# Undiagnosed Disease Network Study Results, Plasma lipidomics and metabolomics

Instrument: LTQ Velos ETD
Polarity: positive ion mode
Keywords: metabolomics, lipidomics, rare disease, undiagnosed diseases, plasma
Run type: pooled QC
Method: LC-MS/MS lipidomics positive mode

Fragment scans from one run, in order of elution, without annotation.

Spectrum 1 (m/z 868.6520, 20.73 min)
464.253;3,502.342;9,584.287;3,726.696;3,808.697;14,809.623;24,810.594;100,850.627;2,851.820;2

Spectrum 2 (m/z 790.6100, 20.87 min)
125.000;4,184.073;100,185.077;43,186.078;41,187.081;8

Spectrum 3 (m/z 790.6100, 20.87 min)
184.016;100,185.041;40,186.035;37,186.977;8,649.484;11,747.393;9

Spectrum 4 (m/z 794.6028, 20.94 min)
184.031;100,184.911;2,480.410;4,554.367;11,653.549;33,734.533;5

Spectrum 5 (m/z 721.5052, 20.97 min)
184.134;86,185.074;17,186.202;5,280.305;41,284.191;7,345.206;11,391.289;10,424.797;22,434.334;8,440.476;16,448.272;5,533.440;7,537.487;7,539.471;19,549.284;9,566.571;18,567.550;12,570.708;20,574.629;17,580.795;100,593.211;8,595.432;13,596.651;9,597.693;86,605.295;10,607.554;8,631.718;11,653.584;15,661.723;15,662.660;12,664.127;6,686.903;4,687.578;14,689.704;14,703.707;40,704.673;12

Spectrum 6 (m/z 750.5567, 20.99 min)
93.070;5,141.978;5,146.982;100,174.805;5,184.073;61,185.078;13,225.102;4,355.226;4,361.273;12,364.260;6,387.287;24,551.331;6,587.881;5,594.793;4,603.532;7,604.540;26,607.387;8,625.516;21,626.519;47,658.343;5,706.479;5

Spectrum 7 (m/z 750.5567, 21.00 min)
184.050;11,361.325;4,364.270;14,387.321;6,390.333;20,392.247;10,603.589;4,604.521;6,607.387;2,609.498;4,625.468;60,626.477;100,663.368;12,706.486;3,707.377;4,732.201;6

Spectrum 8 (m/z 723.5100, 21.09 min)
184.032;13,185.017;5,185.949;4,280.311;3,291.347;2,295.320;3,443.390;2,525.182;2,575.527;3,576.529;4,577.555;5,582.472;4,593.100;3,598.537;19,599.501;100,603.700;4,607.761;2,625.528;33,662.318;4,663.498;16,664.423;30,679.372;4,680.385;4,687.935;3,693.971;2,705.497;14,706.417;8

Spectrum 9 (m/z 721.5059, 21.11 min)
125.000;3,184.073;100,185.077;27,186.078;16

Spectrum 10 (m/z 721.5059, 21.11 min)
184.062;100,185.009;25,186.025;19,479.319;5,480.348;8,575.379;5,596.685;5,597.514;3,703.723;3

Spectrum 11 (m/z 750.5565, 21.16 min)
125.000;2,146.982;13,148.035;3,184.073;100,185.077;20,186.078;7,361.273;3,387.288;4,390.278;3,603.535;12,604.536;5,626.518;6,707.499;2

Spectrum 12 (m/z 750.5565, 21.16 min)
183.985;58,185.087;15,186.070;4,359.350;3,361.271;17,364.221;24,387.365;6,390.224;90,392.238;19,580.960;3,586.975;5,603.515;21,604.554;10,607.523;4,609.559;19,610.621;6,625.490;32,626.587;100,663.448;14,690.514;3,691.643;5,692.634;2,706.465;3,707.454;67,708.164;3,718.622;4,721.421;5,729.099;7,732.454;24,733.383;4

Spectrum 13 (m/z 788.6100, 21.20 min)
184.002;100,184.987;21,186.013;5,504.205;6,745.482;2

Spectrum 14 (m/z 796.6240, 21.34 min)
184.023;100,185.006;10,198.016;15,526.308;3,527.284;6,528.257;2,613.494;13,737.432;66

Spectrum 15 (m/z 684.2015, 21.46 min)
147.066;9,149.045;29,167.056;3,207.033;9,209.012;2,221.085;47,223.064;7,225.043;29,239.095;14,266.999;9,281.051;18,285.010;19,295.104;3,299.062;13,324.987;2,341.018;100,355.070;72,359.029;75,400.985;17,415.037;4,418.995;5,429.089;42,475.004;8,489.057;3

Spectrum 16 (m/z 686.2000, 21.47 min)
147.066;15,149.045;50,151.041;10,207.032;10,221.084;65,222.085;16,223.079;24,225.043;42,226.044;8,227.039;14,239.095;23,241.092;8,266.999;11,281.051;20,282.052;8,283.049;9,285.010;25,286.009;9,287.007;11,299.062;15,341.018;87,342.018;47,343.016;100,355.070;56,356.070;32,357.068;64,359.029;62,360.029;37,361.026;72,400.986;11,401.985;7,402.983;17,429.088;26,430.089;20,431.087;51,477.001;11

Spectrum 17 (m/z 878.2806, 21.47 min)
237.090;22,311.119;4,533.051;2,607.143;7,828.329;15,829.206;100

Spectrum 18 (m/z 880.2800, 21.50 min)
163.060;4,207.068;2,223.064;4,237.079;100,238.080;25,239.076;23,311.098;6

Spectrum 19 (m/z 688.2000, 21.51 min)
221.012;2,223.048;2,283.067;3,341.030;5,341.958;5,342.932;19,344.025;9,344.913;4,355.048;5,356.084;7,357.078;20,358.035;13,359.065;11,361.000;3,429.010;14,430.099;23,431.007;100,431.997;54,432.993;94,447.002;3,448.103;2,449.030;4,655.143;2,671.318;2

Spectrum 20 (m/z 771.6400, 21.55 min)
184.017;78,184.953;4,629.696;13,630.560;100,711.530;12,712.544;4,753.612;10

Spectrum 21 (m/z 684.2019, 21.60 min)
147.066;9,149.045;27,167.056;3,207.033;9,221.085;48,223.064;7,225.043;26,239.095;15,266.999;8,281.051;19,285.010;17,295.103;3,299.062;12,324.987;2,341.018;100,355.070;70,359.029;74,400.985;16,415.036;3,418.995;5,429.089;43,475.003;7,489.055;2

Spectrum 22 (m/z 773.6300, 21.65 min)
125.000;4,139.016;2,184.073;100,185.077;14,186.078;3,198.089;33,199.093;4

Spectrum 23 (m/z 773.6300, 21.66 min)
183.989;100,184.978;14,186.014;2,198.003;34,199.005;4

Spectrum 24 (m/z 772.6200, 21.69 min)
184.011;100,185.014;11,186.071;2,198.040;22,503.369;3,630.593;3,631.550;13

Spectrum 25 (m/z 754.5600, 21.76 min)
295.194;2,361.200;15,362.210;27,363.183;15,392.233;70,393.204;100,394.198;53,613.499;4,735.562;6,736.477;27

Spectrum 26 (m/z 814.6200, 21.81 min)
183.987;100,185.026;23,186.059;4,673.545;3,691.491;5,790.457;3,796.600;6,797.568;3

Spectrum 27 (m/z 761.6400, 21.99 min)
184.010;100,185.042;32,186.071;10,743.663;21

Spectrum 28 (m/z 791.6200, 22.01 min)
125.000;4,184.073;100,185.077;31,186.078;19,187.081;2

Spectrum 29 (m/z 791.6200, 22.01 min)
184.015;100,185.011;34,186.027;16,732.606;2,762.142;6

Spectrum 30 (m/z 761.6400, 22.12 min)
183.981;100,184.963;29,185.942;10,742.720;3,743.554;18

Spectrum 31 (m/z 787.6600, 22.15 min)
183.996;100,185.036;26,186.016;9,769.067;4,769.676;17

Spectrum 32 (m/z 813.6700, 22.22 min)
184.067;100,185.062;22,186.094;8,794.786;5,795.703;20,796.609;2

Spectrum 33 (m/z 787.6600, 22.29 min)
184.000;100,184.986;20,185.986;8,768.790;4,769.594;20

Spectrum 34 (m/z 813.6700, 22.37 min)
184.031;100,185.034;24,185.983;7,753.769;3,794.655;6,795.666;21,796.583;5

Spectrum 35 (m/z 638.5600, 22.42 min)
337.238;7,338.259;15,339.277;19,340.294;18,341.321;10,602.567;4,603.499;100,620.545;7,621.504;90

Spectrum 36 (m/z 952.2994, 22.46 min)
237.042;21,311.085;3,607.048;5,681.123;10,902.334;15,903.198;100

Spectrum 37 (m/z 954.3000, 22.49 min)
163.061;4,207.069;3,223.064;5,237.079;100,238.080;24,239.076;19,311.098;5

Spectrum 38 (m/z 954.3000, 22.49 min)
237.079;12,238.052;4,239.083;3,609.239;3,682.178;3,683.223;7,904.352;15,905.180;100

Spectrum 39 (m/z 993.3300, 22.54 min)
353.238;10,378.026;8,546.469;13,548.366;8,664.313;7,710.966;8,759.705;7,761.511;9,787.579;7,790.383;10,801.717;6,810.653;11,821.670;23,822.735;8,823.820;10,853.625;8,862.111;9,863.600;10,874.620;9,878.746;13,879.609;14,908.741;44,917.665;11,923.978;10,932.822;10,933.696;33,934.474;10,935.664;13,954.552;11,955.551;9,956.559;7,957.653;20,975.704;100,976.593;40,977.477;9,983.985;9

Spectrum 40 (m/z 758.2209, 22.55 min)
147.066;17,149.045;60,167.056;7,184.073;7,207.032;10,221.084;50,223.064;4,225.043;30,239.095;15,267.000;6,281.051;100,285.010;13,295.103;4,299.062;69,326.966;12,341.018;72,344.977;15,355.070;48,359.029;52,400.984;5,415.037;58,429.089;20,460.952;2,475.003;9,503.108;4
